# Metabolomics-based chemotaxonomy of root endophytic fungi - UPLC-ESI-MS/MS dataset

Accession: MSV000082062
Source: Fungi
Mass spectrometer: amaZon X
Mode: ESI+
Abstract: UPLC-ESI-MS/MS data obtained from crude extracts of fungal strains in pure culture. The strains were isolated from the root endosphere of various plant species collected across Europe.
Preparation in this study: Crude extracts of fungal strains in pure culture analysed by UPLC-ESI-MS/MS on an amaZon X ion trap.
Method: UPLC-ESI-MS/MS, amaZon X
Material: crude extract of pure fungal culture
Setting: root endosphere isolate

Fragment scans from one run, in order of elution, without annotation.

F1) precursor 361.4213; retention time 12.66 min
1. 343.158;100
2. 300.210;53
3. 289.086;34
4. 342.187;32
5. 261.178;30
6. 344.297;30
7. 236.209;25
8. 127.022;24
9. 173.085;21
10. 316.367;20
11. 345.345;19
12. 340.724;17
13. 270.009;16
14. 250.001;16

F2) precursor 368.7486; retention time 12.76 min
1. 324.327;100
2. 348.650;45
3. 327.140;36
4. 351.202;33
5. 245.208;29
6. 200.960;28
7. 175.064;23
8. 312.171;22
9. 272.053;22
10. 343.928;18
11. 351.719;18
12. 324.022;16
13. 251.083;16
14. 260.149;15

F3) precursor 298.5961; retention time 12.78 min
1. 241.120;100
2. 279.150;87
3. 234.959;81
4. 157.066;73
5. 239.209;52
6. 213.146;51
7. 240.028;49
8. 238.115;47
9. 217.076;46
10. 214.246;45
11. 283.244;42
12. 175.209;40
13. 183.053;40
14. 189.084;40

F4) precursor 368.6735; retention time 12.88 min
1. 324.283;100
2. 350.264;24
3. 327.193;19
4. 159.053;19
5. 351.129;19
6. 346.371;17
7. 352.131;17
8. 307.216;15
9. 213.117;15
10. 243.193;13
11. 352.835;12
12. 207.137;12
13. 297.117;12
14. 269.085;12

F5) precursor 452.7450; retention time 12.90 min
1. 312.379;100
2. 313.361;22
3. 435.301;17
4. 310.362;14
5. 436.274;8
6. 184.214;5
7. 407.267;3
8. 314.272;3
9. 413.075;2
10. 239.028;2

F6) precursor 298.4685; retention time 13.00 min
1. 279.237;100
2. 145.147;54
3. 281.045;49
4. 203.144;47
5. 130.053;44
6. 256.241;40
7. 223.979;36
8. 260.115;35
9. 227.190;34
10. 159.059;33
11. 232.991;32
12. 171.062;29
13. 263.084;28
14. 257.084;26

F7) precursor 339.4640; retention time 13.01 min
1. 321.291;100
2. 303.303;24
3. 322.259;20
4. 199.090;8
5. 227.131;8
6. 171.190;7
7. 269.198;7
8. 153.111;5
9. 237.147;5
10. 185.228;5
11. 255.189;4
12. 283.210;4
13. 209.128;4
14. 304.299;4

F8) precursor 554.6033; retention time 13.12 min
1. 537.354;100
2. 538.322;30
3. 327.208;16
4. 536.695;4
5. 539.338;4
6. 536.379;3
7. 221.083;2
8. 371.131;2
9. 343.050;2

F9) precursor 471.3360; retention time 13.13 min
1. 391.267;100
2. 142.880;39
3. 452.321;31
4. 351.323;21
5. 392.284;16
6. 454.427;16
7. 411.170;14
8. 449.397;11
9. 325.139;10
10. 389.120;9
11. 427.320;9
12. 415.233;8
13. 403.322;8
14. 391.776;8

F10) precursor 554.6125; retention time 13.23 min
1. 537.350;100
2. 538.343;37
3. 327.173;19
4. 361.145;11
5. 539.340;10
6. 371.187;10
7. 343.133;6
8. 509.171;5
9. 536.600;5
10. 328.181;5
11. 407.136;4
12. 429.294;4
13. 427.181;4
14. 539.052;4

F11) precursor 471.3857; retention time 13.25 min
1. 391.269;100
2. 453.313;69
3. 452.295;67
4. 142.938;41
5. 188.113;38
6. 451.233;34
7. 283.113;33
8. 401.367;25
9. 351.263;22
10. 392.302;17
11. 412.141;17
12. 359.183;17
13. 425.313;16
14. 395.350;14

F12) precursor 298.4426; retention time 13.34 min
1. 148.046;100
2. 279.175;85
3. 226.201;71
4. 158.976;67
5. 296.234;67
6. 241.116;62
7. 280.172;59
8. 225.256;59
9. 281.151;51
10. 134.165;37
11. 188.021;36
12. 146.938;36
13. 188.991;33
14. 209.244;33

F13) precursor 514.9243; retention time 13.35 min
1. 504.813;100
2. 505.303;52
3. 395.305;42
4. 496.278;26
5. 505.785;16
6. 435.284;13
7. 284.312;9
8. 312.318;9
9. 392.710;8
10. 504.283;8
11. 257.189;8
12. 283.260;7
13. 497.214;7
14. 384.182;6

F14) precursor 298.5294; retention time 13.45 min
1. 252.852;100
2. 250.815;81
3. 253.144;61
4. 280.190;55
5. 131.095;38
6. 281.219;37
7. 278.774;35
8. 279.119;34
9. 163.115;33
10. 199.110;31
11. 135.115;28
12. 234.834;27
13. 143.147;25
14. 156.174;24

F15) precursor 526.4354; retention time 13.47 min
1. 509.328;100
2. 327.153;85
3. 283.258;83
4. 270.289;67
5. 507.327;55
6. 508.350;36
7. 284.270;18
8. 510.139;18
9. 271.240;16
10. 510.382;14
11. 256.274;13
12. 221.029;12
13. 328.157;10
14. 340.236;8

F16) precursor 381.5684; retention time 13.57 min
1. 363.236;100
2. 364.265;48
3. 322.244;17
4. 362.907;17
5. 339.089;15
6. 319.241;13
7. 224.116;12
8. 155.086;12
9. 340.174;12
10. 360.837;11
11. 301.147;11
12. 144.991;8
13. 341.082;8
14. 320.054;8

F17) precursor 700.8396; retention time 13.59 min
1. 683.411;100
2. 684.361;19
3. 459.180;11
4. 313.243;8
5. 357.248;7
6. 595.382;5
7. 639.354;5
8. 221.106;5
9. 312.931;5
10. 682.802;4
11. 460.247;4
12. 314.213;4
13. 685.483;4
14. 551.238;4

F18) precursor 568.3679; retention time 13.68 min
1. 551.358;100
2. 552.341;30
3. 327.140;10
4. 357.294;5
5. 550.703;3
6. 313.243;3

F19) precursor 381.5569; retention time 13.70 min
1. 363.321;100
2. 339.237;50
3. 364.247;25
4. 362.969;20
5. 321.203;17
6. 189.162;13
7. 281.103;13
8. 350.334;12
9. 229.116;12
10. 362.366;12
11. 294.094;11
12. 268.155;11
13. 240.053;11
14. 178.073;10

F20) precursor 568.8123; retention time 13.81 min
1. 551.367;100
2. 552.424;33
3. 371.177;31
4. 553.372;21
5. 327.168;11
6. 552.001;6
7. 549.383;5
8. 221.126;4
9. 283.325;3
10. 269.229;3
11. 524.444;3
12. 523.363;3
13. 550.291;3
14. 463.266;3

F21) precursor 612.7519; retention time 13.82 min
1. 595.384;100
2. 562.957;73
3. 355.049;54
4. 415.224;41
5. 578.974;41
6. 356.038;36
7. 474.929;33
8. 594.449;29
9. 283.327;29
10. 371.111;28
11. 223.116;27
12. 597.328;26
13. 357.093;23
14. 445.124;21

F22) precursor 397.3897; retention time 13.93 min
1. 379.290;100
2. 378.284;82
3. 377.275;49
4. 354.342;44
5. 311.247;22
6. 380.164;18
7. 251.076;17
8. 382.227;17
9. 345.348;16
10. 255.135;14
11. 243.116;13
12. 351.218;12
13. 368.361;10
14. 341.366;10

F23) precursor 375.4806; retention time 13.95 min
1. 255.179;100
2. 358.229;73
3. 319.237;60
4. 207.065;59
5. 357.342;51
6. 274.195;40
7. 291.274;39
8. 151.069;38
9. 357.032;35
10. 251.185;34
11. 306.841;33
12. 193.195;33
13. 203.017;30
14. 185.157;29

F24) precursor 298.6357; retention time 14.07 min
1. 252.755;100
2. 282.272;76
3. 263.054;56
4. 280.090;52
5. 268.240;39
6. 280.898;38
7. 130.115;26
8. 225.022;24
9. 250.803;22
10. 189.128;20
11. 110.019;16
12. 158.084;16
13. 180.021;16
14. 262.240;15

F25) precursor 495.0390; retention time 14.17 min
1. 270.276;100
2. 479.309;32
3. 283.140;25
4. 477.323;23
5. 271.295;19
6. 476.399;10
7. 478.293;9
8. 478.930;5
9. 475.194;4
10. 255.155;4
11. 451.308;4
12. 351.359;3
13. 449.399;3
14. 177.084;3

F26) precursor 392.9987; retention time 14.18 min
1. 149.007;100
2. 279.079;52
3. 167.016;25
4. 377.289;13
5. 113.122;10
6. 281.195;10
7. 149.976;10
8. 375.237;7
9. 260.813;7
10. 280.004;6
11. 168.033;4
12. 259.960;4
13. 250.974;4
14. 260.161;3

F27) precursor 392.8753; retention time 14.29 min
1. 149.006;100
2. 279.046;52
3. 375.302;22
4. 167.045;21
5. 251.026;16
6. 150.052;15
7. 195.094;12
8. 113.097;10
9. 260.807;6
10. 279.980;5
11. 260.016;5
12. 261.012;5
13. 348.197;5
14. 151.065;5

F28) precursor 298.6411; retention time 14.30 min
1. 252.941;100
2. 279.263;87
3. 215.171;79
4. 256.174;79
5. 179.085;50
6. 291.834;46
7. 263.928;43
8. 103.116;40
9. 104.987;39
10. 274.835;35
11. 239.056;33
12. 251.100;31
13. 168.991;31
14. 229.209;26

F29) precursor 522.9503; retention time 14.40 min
1. 270.303;100
2. 271.307;36
3. 299.355;29
4. 505.315;7
5. 355.303;7
6. 504.029;6
7. 237.022;5
8. 507.281;4
9. 506.159;4
10. 339.992;3
11. 344.296;3
12. 268.203;3
13. 203.147;3
14. 306.178;3

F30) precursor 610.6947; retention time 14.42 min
1. 355.042;100
2. 356.045;27
3. 357.026;15
4. 268.955;12
5. 284.940;10
6. 269.923;4
7. 270.910;3
8. 415.051;2
9. 371.019;2
10. 285.967;2
